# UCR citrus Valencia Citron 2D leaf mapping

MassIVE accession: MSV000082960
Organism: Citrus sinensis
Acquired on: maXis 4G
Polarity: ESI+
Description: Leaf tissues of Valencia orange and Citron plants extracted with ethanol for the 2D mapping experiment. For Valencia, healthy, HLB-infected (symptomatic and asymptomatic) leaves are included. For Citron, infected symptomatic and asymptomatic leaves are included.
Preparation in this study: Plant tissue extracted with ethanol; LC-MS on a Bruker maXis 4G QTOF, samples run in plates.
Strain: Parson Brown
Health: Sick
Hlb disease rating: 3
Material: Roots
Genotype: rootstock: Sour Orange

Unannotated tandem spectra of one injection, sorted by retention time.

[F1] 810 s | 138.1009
#mass/charge|abundance
80.945|93
111.051|59
121.074|65
122.081|59
123.045|53
129.975|49
138.102|999

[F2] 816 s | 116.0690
#mass/charge|abundance
92.945|120
100.943|32
116.069|999

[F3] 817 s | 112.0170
#mass/charge|abundance
79.000|81
83.061|54
88.004|540
89.001|523
96.983|95
97.008|999
98.006|429
101.093|74
106.013|871
107.013|189
108.008|115
109.916|44
110.015|243
112.019|108

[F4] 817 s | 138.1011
#mass/charge|abundance
109.077|97
121.062|80
126.967|77
138.101|999

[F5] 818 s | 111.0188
#mass/charge|abundance
78.999|210
88.001|134
96.993|129
97.009|999
98.007|320
101.011|129
105.955|81
106.014|760
107.013|210
109.001|153
109.017|239

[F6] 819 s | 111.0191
#mass/charge|abundance
78.996|63
79.997|82
88.002|373
92.046|71
93.858|41
96.010|66
97.009|999
98.005|170
100.947|71
106.014|845
107.010|99
108.887|69
109.017|296

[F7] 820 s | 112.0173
#mass/charge|abundance
88.003|405
89.001|334
90.001|42
92.988|79
97.008|999
97.990|52
98.007|369
99.004|44
100.015|81
102.008|50
106.013|338
107.010|106
109.018|115

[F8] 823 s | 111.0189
#mass/charge|abundance
88.003|264
88.999|52
97.008|999
97.119|64
98.003|49
106.014|464
107.013|55
109.018|39
111.021|55

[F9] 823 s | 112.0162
#mass/charge|abundance
88.004|302
88.998|72
97.008|999
100.010|139
101.014|84
105.991|69
106.014|576
107.012|190
109.019|215
110.013|96
112.020|72

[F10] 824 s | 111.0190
#mass/charge|abundance
75.887|66
78.996|39
86.058|83
88.004|525
89.001|56
90.000|66
97.009|999
98.006|252
100.011|122
106.012|559
107.012|139
109.017|276
111.020|203

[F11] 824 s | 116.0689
#mass/charge|abundance
74.936|70
75.942|67
92.944|175
116.070|999

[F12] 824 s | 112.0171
#mass/charge|abundance
83.062|56
88.004|276
89.002|163
89.998|66
97.009|999
97.033|61
98.008|405
106.013|502
107.009|371
108.005|84
109.016|122
110.017|104
112.017|75

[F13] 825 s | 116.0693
#mass/charge|abundance
74.936|96
116.069|999

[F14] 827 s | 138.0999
#mass/charge|abundance
77.932|79
80.945|48
97.075|56
109.075|51
116.970|114
118.964|58
121.079|89
124.062|94
128.163|114
138.101|999

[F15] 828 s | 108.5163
#mass/charge|abundance
97.000|912
97.098|695
98.950|999

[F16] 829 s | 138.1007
#mass/charge|abundance
97.075|78
98.057|59
116.960|111
119.057|74
121.073|97
122.082|89
138.100|999

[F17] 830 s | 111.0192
#mass/charge|abundance
88.004|574
93.047|105
97.008|937
97.086|73
98.003|198
100.014|326
106.014|999
107.009|185
109.019|99
109.071|49
109.138|59
111.020|66

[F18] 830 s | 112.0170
#mass/charge|abundance
88.005|510
89.000|328
97.007|999
98.003|328
99.004|242
100.012|295
101.065|145
105.889|209
106.014|435
107.008|564
108.012|150
109.021|360
110.014|290
112.017|177

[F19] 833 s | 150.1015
#mass/charge|abundance
80.945|456
109.075|133
110.086|116
116.972|83
120.043|83
123.091|79
123.965|91
124.088|95
150.100|999

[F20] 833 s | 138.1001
#mass/charge|abundance
98.057|101
115.964|54
116.970|90
138.102|999

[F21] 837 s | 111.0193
#mass/charge|abundance
77.047|144
88.002|386
96.972|111
97.009|999
100.015|148
101.008|99
106.014|440
107.012|308
109.016|271
111.020|448

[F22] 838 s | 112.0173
#mass/charge|abundance
88.004|410
89.001|138
95.085|61
97.009|999
98.006|245
106.014|685
107.014|173
108.997|66
109.018|66

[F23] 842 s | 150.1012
#mass/charge|abundance
80.946|284
82.948|164
110.074|78
111.080|74
133.069|49
150.098|999

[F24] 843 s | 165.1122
#mass/charge|abundance
83.059|83
95.050|57
118.969|57
121.074|67
123.066|60
124.084|187
125.073|86
135.974|67
137.099|119
137.979|62
141.027|67
148.085|210
165.110|999

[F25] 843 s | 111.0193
#mass/charge|abundance
88.004|225
89.001|81
97.009|999
98.006|269
100.012|98
100.048|101
101.014|101
105.867|95
106.012|326
107.013|64
109.019|107
111.020|167

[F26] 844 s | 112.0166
#mass/charge|abundance
88.002|478
97.009|999
98.007|610
100.010|529
101.010|220
106.016|845
106.985|184
107.009|397
108.109|88
109.017|404
112.017|169

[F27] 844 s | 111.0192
#mass/charge|abundance
78.998|98
88.004|249
97.008|999
98.007|269
100.017|138
100.991|111
106.014|652
107.012|88
109.017|314

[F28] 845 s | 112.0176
#mass/charge|abundance
88.001|579
89.001|289
94.000|140
94.094|140
97.009|999
98.005|430
104.004|112
106.014|387
107.011|443
109.000|70
109.018|112

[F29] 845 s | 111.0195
#mass/charge|abundance
87.005|56
88.000|203
89.002|69
97.009|999
97.868|60
98.006|85
100.011|47
100.946|62
105.973|65
106.014|352
107.010|107
111.020|89

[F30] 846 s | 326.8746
#mass/charge|abundance
90.975|999
120.983|108
158.962|731
190.878|120
197.092|104
220.864|120
233.913|108
238.876|156
253.913|104
258.890|120
259.933|128
261.890|344
279.908|324
325.061|96

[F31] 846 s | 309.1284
#mass/charge|abundance
80.946|80
82.946|148
90.973|119
125.082|105
158.961|83
186.066|65
190.901|141
208.860|58
269.224|62
307.216|112
309.129|999

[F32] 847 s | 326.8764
#mass/charge|abundance
90.976|704
140.153|98
158.962|999
164.927|92
190.904|115
233.897|128
243.885|141
251.905|115
253.121|108
256.884|105
258.886|102
261.893|265
279.905|305
284.913|111

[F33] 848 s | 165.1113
#mass/charge|abundance
80.946|65
82.063|55
83.054|82
120.972|52
122.040|39
122.068|39
123.088|147
124.086|271
125.082|118
136.074|75
139.118|59
148.084|62
165.112|999

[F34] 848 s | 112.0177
#mass/charge|abundance
79.001|127
88.002|550
89.005|195
97.008|999
98.007|91
100.009|218
100.128|77
106.014|640
109.019|232
110.017|145

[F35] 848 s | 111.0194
#mass/charge|abundance
78.999|82
88.004|288
89.002|99
95.964|61
97.009|999
98.007|175
100.009|73
106.013|539
109.014|175
109.110|64

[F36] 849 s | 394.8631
#mass/charge|abundance
82.942|76
90.977|445
158.964|264
190.898|139
200.025|76
209.912|102
216.924|115
226.949|999
227.241|73
258.076|92
305.960|119
325.969|73
372.193|145
393.212|152

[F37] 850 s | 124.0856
#mass/charge|abundance
83.056|7
124.086|999

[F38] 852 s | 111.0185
#mass/charge|abundance
88.005|237
97.009|999
98.009|280
100.009|127
101.003|188
101.943|127
106.012|718
107.010|241
109.016|136
111.018|101

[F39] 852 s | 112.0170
#mass/charge|abundance
78.998|71
83.994|89
88.004|203
89.000|178
96.065|68
97.009|999
97.102|52
98.006|360
99.008|141
100.013|52
101.011|108
106.015|234
109.018|163
110.013|215

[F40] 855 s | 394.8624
#mass/charge|abundance
90.977|276
96.912|114
156.019|105
158.965|504
182.897|110
190.900|166
208.913|123
226.950|999
228.822|105
267.970|237
285.718|197
312.231|136
392.207|105
393.203|136

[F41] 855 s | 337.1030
#mass/charge|abundance
102.065|115
122.027|89
126.146|74
140.965|78
156.028|100
160.104|93
222.855|89
229.154|93
266.982|119
315.279|152
324.743|89
327.253|111
328.240|97
337.103|999

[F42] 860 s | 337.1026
#mass/charge|abundance
83.019|64
115.952|83
132.064|125
138.050|83
183.933|98
190.898|132
226.961|91
227.027|76
227.103|140
237.147|83
295.186|102
299.124|174
335.214|114
337.106|999

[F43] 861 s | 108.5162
#mass/charge|abundance
82.063|999
100.012|967

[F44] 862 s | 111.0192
#mass/charge|abundance
79.000|194
79.996|135
80.020|216
88.003|421
89.000|205
96.008|140
97.009|675
98.004|135
100.017|227
106.012|999
107.012|162
108.002|113
109.018|518
111.018|162

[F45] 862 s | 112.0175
#mass/charge|abundance
88.005|415
89.004|104
96.072|79
97.009|999
98.007|261
98.061|50
98.891|43
99.004|90
100.012|190
106.006|154
109.017|186
110.017|193

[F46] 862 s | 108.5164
#mass/charge|abundance
106.015|942
108.515|999

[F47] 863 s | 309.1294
#mass/charge|abundance
80.946|197
82.945|74
90.975|89
107.965|46
140.899|232
149.020|66
158.956|77
175.084|105
200.122|105
240.965|120
262.121|70
262.859|81
307.193|85
309.133|999

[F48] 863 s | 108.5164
#mass/charge|abundance
106.012|999

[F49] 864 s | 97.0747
#mass/charge|abundance
96.055|222
97.037|50
97.075|999

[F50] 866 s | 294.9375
#mass/charge|abundance
90.976|742
91.979|95
108.984|54
115.962|54
158.961|999
160.122|56
200.898|58
225.143|69
226.952|739
247.959|52
254.283|100
255.040|52
293.185|66
294.933|81

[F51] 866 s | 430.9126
#mass/charge|abundance
90.976|139
107.962|116
158.959|367
160.033|195
184.885|144
201.117|139
226.948|999
228.957|107
238.126|139
246.916|102
294.935|441
300.800|112
300.876|130
318.072|135

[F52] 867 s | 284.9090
#mass/charge|abundance
80.946|999
146.142|171
185.067|127
202.109|122
212.878|127
216.918|318
241.143|162
251.915|118
253.073|113
253.901|113
254.864|137
263.884|279
279.901|206
283.215|122

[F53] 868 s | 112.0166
#mass/charge|abundance
88.003|443
89.999|88
97.008|999
98.006|616
99.006|271
100.009|165
105.992|102
106.012|454
107.009|70
109.017|211
110.014|116

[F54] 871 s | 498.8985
#mass/charge|abundance
80.948|131
90.974|149
107.961|105
158.961|344
216.912|73
226.950|999
242.845|76
294.938|213
320.861|105
328.870|87
362.925|87
363.145|82
363.931|76
497.308|82

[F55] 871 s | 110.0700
#mass/charge|abundance
80.940|15
83.058|22
88.002|27
97.006|148
98.007|30
100.014|28
100.946|30
106.013|128
110.069|999

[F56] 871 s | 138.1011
#mass/charge|abundance
80.939|33
83.062|45
95.059|31
97.050|33
98.070|35
111.064|41
116.971|51
118.968|26
119.955|43
138.100|999

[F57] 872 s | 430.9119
#mass/charge|abundance
90.976|101
146.990|55
158.959|178
226.949|999
252.870|77
294.936|97
303.057|53
318.863|136
324.991|65
342.824|79
352.314|49
362.924|136
363.923|51
371.233|53

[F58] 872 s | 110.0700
#mass/charge|abundance
82.061|25
83.058|25
89.002|31
97.007|155
98.949|27
100.009|37
106.011|84
110.070|999

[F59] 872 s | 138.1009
#mass/charge|abundance
98.068|62
109.073|74
110.071|56
110.094|77
121.074|62
138.103|999

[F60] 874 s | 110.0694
#mass/charge|abundance
87.001|23
97.009|53
103.095|18
106.014|28
110.069|999

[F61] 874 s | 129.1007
#mass/charge|abundance
85.075|51
86.068|55
86.086|62
87.091|120
88.074|55
129.101|999

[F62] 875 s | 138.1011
#mass/charge|abundance
96.079|20
97.077|21
98.079|22
99.091|15
107.085|32
112.110|18
119.954|39
121.059|21
121.072|30
122.075|28
123.080|17
123.104|21
138.101|999

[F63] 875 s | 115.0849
#mass/charge|abundance
81.996|44
99.993|50
115.086|999

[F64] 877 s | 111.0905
#mass/charge|abundance
88.004|405
88.999|43
95.990|30
96.961|48
97.008|443
98.004|81
100.010|90
104.949|18
106.014|321
107.010|122
108.010|29
109.001|29
109.018|145
111.091|999

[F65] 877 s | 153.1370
#mass/charge|abundance
109.078|74
110.072|37
126.067|71
135.053|65
136.087|86
153.137|999

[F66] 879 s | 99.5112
#mass/charge|abundance
74.937|32
78.998|64
87.003|76
88.003|407
89.004|41
97.009|999
98.006|191

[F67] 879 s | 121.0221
#mass/charge|abundance
78.929|398
88.024|999
89.948|221
97.027|805
100.013|239
106.010|265
106.936|203
109.027|345
110.015|318
111.018|442
112.015|186
112.968|725
113.966|469
118.966|327

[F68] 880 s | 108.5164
#mass/charge|abundance
77.998|66
79.017|46
86.005|51
87.003|999
87.110|44
89.008|82
95.010|93
96.009|359
97.010|76
98.012|716
99.010|131
100.018|49
101.858|46
105.014|133

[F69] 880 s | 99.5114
#mass/charge|abundance
74.935|35
78.003|32
87.003|235
88.003|378
88.022|85
89.001|86
96.008|228
97.009|999
97.134|31
98.006|70

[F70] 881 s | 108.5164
#mass/charge|abundance
77.999|86
86.004|46
86.027|47
87.004|999
90.945|96
95.009|127
95.030|99
96.009|939
96.077|46
97.007|50
98.012|524
98.080|44
99.013|44
105.015|160

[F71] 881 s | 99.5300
#mass/charge|abundance
77.995|89
87.002|336
88.002|407
89.001|51
90.948|48
93.000|45
96.008|614
97.008|999
98.006|458

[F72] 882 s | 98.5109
#mass/charge|abundance
74.936|38
78.000|38
78.998|48
79.017|78
86.005|74
87.004|999
87.047|38
88.004|213
88.952|40
95.010|43
96.009|770
97.009|207

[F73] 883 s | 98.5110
#mass/charge|abundance
77.998|77
82.996|32
86.005|97
87.003|999
88.001|35
88.021|31
90.948|45
95.008|54
95.034|58
96.008|925
97.001|39

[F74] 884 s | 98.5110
#mass/charge|abundance
77.996|32
87.003|999
95.009|68
96.008|922

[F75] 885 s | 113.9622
#mass/charge|abundance
90.946|334
91.948|21
99.006|24
100.941|52
108.957|101
113.962|999

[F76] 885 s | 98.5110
#mass/charge|abundance
77.998|61
86.006|111
86.979|34
87.003|993
90.946|256
95.011|63
96.009|999
97.010|62

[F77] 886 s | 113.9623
#mass/charge|abundance
90.000|12
90.947|329
93.952|10
99.007|22
100.941|31
108.012|16
108.956|77
113.962|999

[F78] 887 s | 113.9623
#mass/charge|abundance
75.944|10
81.000|13
90.019|17
90.946|295
99.004|47
100.943|71
108.009|25
108.956|102
111.012|10
113.962|999

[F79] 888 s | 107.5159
#mass/charge|abundance
78.993|184
86.006|999
95.010|488
97.016|240
97.945|176
104.036|168

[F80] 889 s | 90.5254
#mass/charge|abundance
77.998|90
79.017|67
86.980|35
87.003|999
88.021|180

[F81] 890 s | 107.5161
#mass/charge|abundance
76.997|214
78.995|404
84.013|259
86.006|999
87.004|175
95.011|572
97.005|160
104.036|252

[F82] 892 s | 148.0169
#mass/charge|abundance
92.954|212
105.030|102
116.962|118
122.018|118
123.963|999
124.012|307
126.969|98
128.948|122
128.968|145
130.006|295
131.960|145
133.957|134
144.971|118
148.016|582

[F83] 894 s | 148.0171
#mass/charge|abundance
81.001|111
102.049|100
113.945|139
120.018|127
122.017|76
123.961|999
128.944|159
130.007|314
131.973|155
132.005|92
132.980|135
140.954|84
141.963|92
145.965|92

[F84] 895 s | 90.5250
#mass/charge|abundance
77.999|80
87.003|999
88.022|65

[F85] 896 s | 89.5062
#mass/charge|abundance
86.005|65
87.003|999

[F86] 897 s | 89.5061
#mass/charge|abundance
87.003|999

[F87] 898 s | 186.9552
#mass/charge|abundance
90.947|548
105.934|195
107.947|211
114.969|227
116.949|187
128.955|150
136.953|195
145.928|219
146.958|154
153.952|183
161.970|150
163.937|991
179.956|171
181.948|999

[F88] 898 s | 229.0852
#mass/charge|abundance
89.938|59
128.949|71
145.931|47
147.046|54
159.046|51
163.940|175
171.046|103
175.038|50
181.950|292
186.954|84
187.076|60
187.953|50
204.967|136
229.086|999

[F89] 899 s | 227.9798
#mass/charge|abundance
90.946|129
117.934|102
145.929|210
159.967|140
163.939|475
166.956|129
175.038|212
181.947|226
184.964|122
186.953|809
187.039|120
187.960|140
202.971|167
204.964|999

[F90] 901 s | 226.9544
#mass/charge|abundance
97.965|150
114.969|355
118.944|157
136.953|150
145.928|188
163.937|641
164.942|157
179.946|143
181.948|999
185.916|143
186.952|317
202.974|160
204.962|549
207.980|222

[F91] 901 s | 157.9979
#mass/charge|abundance
97.033|165
106.990|377
113.963|178
114.966|415
117.934|169
124.974|195
125.002|999
126.955|250
128.953|220
131.974|390
133.948|199
135.945|330
146.961|190
153.950|245
